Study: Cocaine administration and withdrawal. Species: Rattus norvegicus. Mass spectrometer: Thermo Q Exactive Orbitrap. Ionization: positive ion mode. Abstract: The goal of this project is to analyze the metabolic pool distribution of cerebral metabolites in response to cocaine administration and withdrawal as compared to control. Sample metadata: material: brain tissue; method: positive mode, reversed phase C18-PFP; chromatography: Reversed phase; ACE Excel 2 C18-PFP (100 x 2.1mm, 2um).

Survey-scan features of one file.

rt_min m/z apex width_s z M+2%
2.73 364.0 1.1e6 2 1 4
2.74 200.1 4.4e7 2 1 29
2.74 398.7 1.4e6 2 - -
2.74 400.7 7.8e5 2 1 26
2.74 400.0 4.2e5 2 - -
2.74 699.0 2.9e5 4 1 -
2.74 559.3 2.0e5 2 1 11
2.74 931.5 1.7e5 2 - -
2.75 874.8 6.7e5 3 - -
2.76 656.5 2.4e6 2 - -
2.76 525.5 8.7e5 3 1 2
2.76 656.8 9.6e5 3 - -
2.76 502.9 2.1e5 2 - -
2.77 656.0 1.9e5 2 - -
2.79 550.4 4.7e5 2 1 -
2.79 539.1 4.5e5 2 1 6
2.79 245.1 2.8e5 2 1 8
2.80 592.2 6.1e5 3 - -
2.81 739.9 1.1e6 2 - -
2.82 970.6 3.2e5 3 1 -
2.82 166.1 2.9e5 8 - -
2.82 388.2 5.3e5 2 1 5
2.82 970.0 4.7e5 2 1 4
2.82 808.6 2.3e5 4 - -
2.84 673.1 1.7e5 2 - -
2.84 679.5 1.9e5 3 1 -
2.85 509.9 4.2e5 3 - -
2.86 574.2 2.0e5 4 - -
2.86 377.2 5.2e6 2 1 3
2.86 860.2 1.6e5 2 1 -
2.87 573.9 2.2e5 3 - -
2.87 594.2 1.8e5 3 - -
2.87 752.9 1.8e5 2 - -
2.87 970.1 1.6e5 3 - -
2.88 789.3 1.7e5 3 - -
2.89 506.4 4.6e5 2 1 -
2.89 789.8 4.0e5 2 1 -
2.89 236.0 2.5e5 2 - -
2.89 674.7 2.5e5 2 - -
2.90 592.6 8.7e5 2 - -
2.90 793.2 2.3e5 2 - -
2.90 634.9 2.2e5 5 - -
2.91 624.2 1.6e5 2 1 -
2.92 655.0 1.5e6 2 - -
2.92 624.6 2.0e5 4 1 -
2.93 818.5 2.3e6 2 - -
2.93 546.1 3.1e5 3 - -
2.93 375.2 1.7e5 2 1 -
2.94 244.1 1.2e7 2 1 -
2.94 246.0 1.1e7 2 1 1
2.94 818.0 2.6e5 4 - -
2.94 855.5 2.4e5 2 1 -
2.94 488.7 2.2e5 2 1 -
2.94 900.5 2.0e5 3 - -
2.95 642.0 2.5e5 4 - -
2.95 798.5 2.1e5 2 - -
2.95 440.8 1.9e5 2 - -
2.95 439.9 1.7e5 2 - -
2.95 196.1 3.7e5 2 - -
2.95 197.2 2.7e5 2 - -
2.95 648.2 2.1e5 4 - -
2.95 701.7 1.8e5 3 - -
2.96 877.7 2.0e6 2 1 -
2.96 702.4 1.9e6 2 - -
2.96 585.5 4.8e5 2 1 10
2.96 648.8 2.9e5 2 1 -
2.97 432.3 5.2e5 2 1 -
2.97 96.1 4.1e5 4 - -
2.97 877.0 3.9e5 3 - -
2.97 599.5 2.5e6 2 - -
2.97 798.9 8.8e5 2 - -
2.97 479.8 3.6e5 2 - -
2.97 724.0 2.1e5 2 - -
2.97 734.6 2.0e5 2 - -
2.99 638.7 5.5e5 1 - -
2.99 511.0 2.2e5 3 1 -
3.00 682.9 1.1e6 2 - -
3.00 546.5 4.2e5 2 - -
3.00 910.0 3.9e5 3 - -
3.00 638.2 2.1e5 2 - -
3.01 708.8 2.5e5 2 - -
3.01 909.6 2.0e5 4 1 -
3.01 743.6 1.8e5 5 - -
3.02 596.1 2.5e6 3 - -
3.02 794.3 1.1e6 2 - -
3.02 793.7 3.5e5 2 - -
3.02 477.0 3.4e5 4 - -
3.02 729.0 1.8e5 3 1 -
3.03 595.4 3.0e5 2 - -
3.03 590.3 2.0e5 2 - -
3.03 214.1 2.5e5 2 1 -
3.03 786.5 2.1e5 2 1 -
3.04 543.8 4.4e5 2 1 -
3.04 744.0 3.8e5 3 - -
3.04 905.3 3.8e5 2 - -
3.04 237.1 2.6e5 2 1 -
3.05 679.4 9.9e5 3 - -
3.05 558.1 3.5e5 2 - -
3.05 678.8 1.6e5 4 - -
3.05 754.5 8.9e5 2 1 -
3.05 603.8 4.8e5 3 - -
3.06 767.6 6.3e5 3 - -
3.06 958.8 2.4e5 3 1 -
3.07 771.0 1.0e6 2 - -
3.07 639.8 3.9e5 2 - -
3.07 641.6 2.8e5 2 - -
3.07 617.0 2.6e5 2 - -
3.07 959.1 2.1e5 3 1 6
3.09 476.3 4.3e5 2 1 6
3.09 735.9 2.1e5 3 - -
3.10 761.0 7.4e5 2 - -
3.11 761.5 2.0e6 2 - -
3.11 609.5 8.9e5 3 - -
3.11 813.4 6.8e5 2 - -
3.11 608.8 1.7e5 2 - -
3.11 650.9 1.7e5 2 1 -
3.12 586.4 1.7e5 2 - -
3.13 732.6 3.2e5 2 1 9
3.13 376.1 2.2e5 3 1 -
3.13 160.2 3.5e5 2 1 -
3.14 234.1 2.9e6 2 1 2
3.14 217.1 1.7e6 2 1 3
3.14 139.1 6.1e5 2 1 -
3.14 684.4 5.0e5 2 1 -
3.14 855.5 4.1e5 2 1 -
3.14 854.9 3.9e5 3 - -
3.14 267.1 2.0e5 2 1 8
3.15 758.0 1.9e6 2 - -
3.15 606.6 9.7e5 3 - -
3.15 662.7 3.4e5 2 1 -
3.15 649.2 2.7e5 2 - -
3.15 449.7 2.7e5 2 - -
3.15 239.1 2.1e5 2 1 -
3.15 726.7 1.7e5 3 1 -
3.16 810.7 1.8e5 3 - -
3.16 502.2 1.7e5 2 - -
3.16 752.1 2.6e5 3 - -
3.16 716.2 2.3e5 2 1 11
3.16 908.9 1.7e5 3 1 -
3.18 720.2 3.5e5 3 1 -
3.18 959.9 2.5e5 3 - -
3.18 719.8 1.6e5 3 1 -
3.20 520.3 4.1e5 2 1 9
3.21 902.0 3.3e5 3 - -
3.22 721.9 4.6e5 3 - -
3.22 601.7 1.7e5 2 1 -
3.23 763.0 2.5e5 2 - -
3.25 719.1 5.8e5 3 - -
3.25 898.2 2.5e5 3 - -
3.25 898.6 3.7e5 3 - -
3.25 599.3 1.7e5 3 - -
3.26 791.3 3.7e5 2 - -
3.26 994.5 2.4e5 2 1 -
3.26 633.1 2.1e5 3 1 -
3.27 791.0 3.5e5 2 - -
3.27 96.0 1.9e5 3 - -
3.29 740.9 2.3e5 2 1 13
3.30 192.1 3.7e5 2 1 29
3.30 564.3 2.9e5 2 1 9
3.30 741.7 2.5e5 3 1 16
3.30 621.7 1.8e5 2 - -
3.31 798.2 4.8e5 2 - -
3.32 638.7 2.6e5 2 - -
3.32 95.9 3.0e5 6 - -
3.34 794.8 5.4e5 2 - -
3.34 635.9 3.0e5 2 - -
3.35 151.2 1.9e6 2 1 3
3.35 150.2 1.7e5 3 - -
3.39 760.1 2.0e5 2 1 -
3.39 608.3 1.9e5 2 1 13
3.41 817.1 2.9e5 2 - -
3.44 870.8 1.7e5 4 - -
3.44 470.0 6.5e5 3 1 4
3.44 871.3 6.4e5 3 - -
3.44 453.4 3.7e5 2 1 5
3.44 475.4 1.8e5 2 1 -
3.44 247.2 1.7e5 2 1 -
3.45 697.3 3.3e5 3 1 6
3.47 335.3 2.5e5 2 1 -
3.49 850.3 1.6e5 3 - -
3.49 182.2 2.5e6 2 1 -
3.49 199.0 2.3e6 2 1 -
3.49 377.8 4.1e5 3 - -
3.49 204.1 2.7e5 2 - -
3.49 596.0 2.4e5 2 - -
3.49 597.9 1.7e5 2 1 29
3.49 383.9 1.7e5 2 1 -
3.50 181.2 1.0e7 3 - -
3.50 198.0 9.1e6 3 - -
3.50 180.2 1.3e6 3 - -
3.50 360.8 9.7e5 2 - -
3.50 203.1 8.0e5 3 - -
3.50 361.8 4.8e5 2 1 -
3.50 382.9 3.3e5 2 - -
3.50 378.8 2.8e5 3 - -
3.50 594.9 2.7e5 2 - -
3.50 737.6 2.4e5 3 1 -
3.50 596.9 2.1e5 3 - -
3.50 359.8 1.8e5 3 - -
3.51 135.2 3.8e5 3 - -
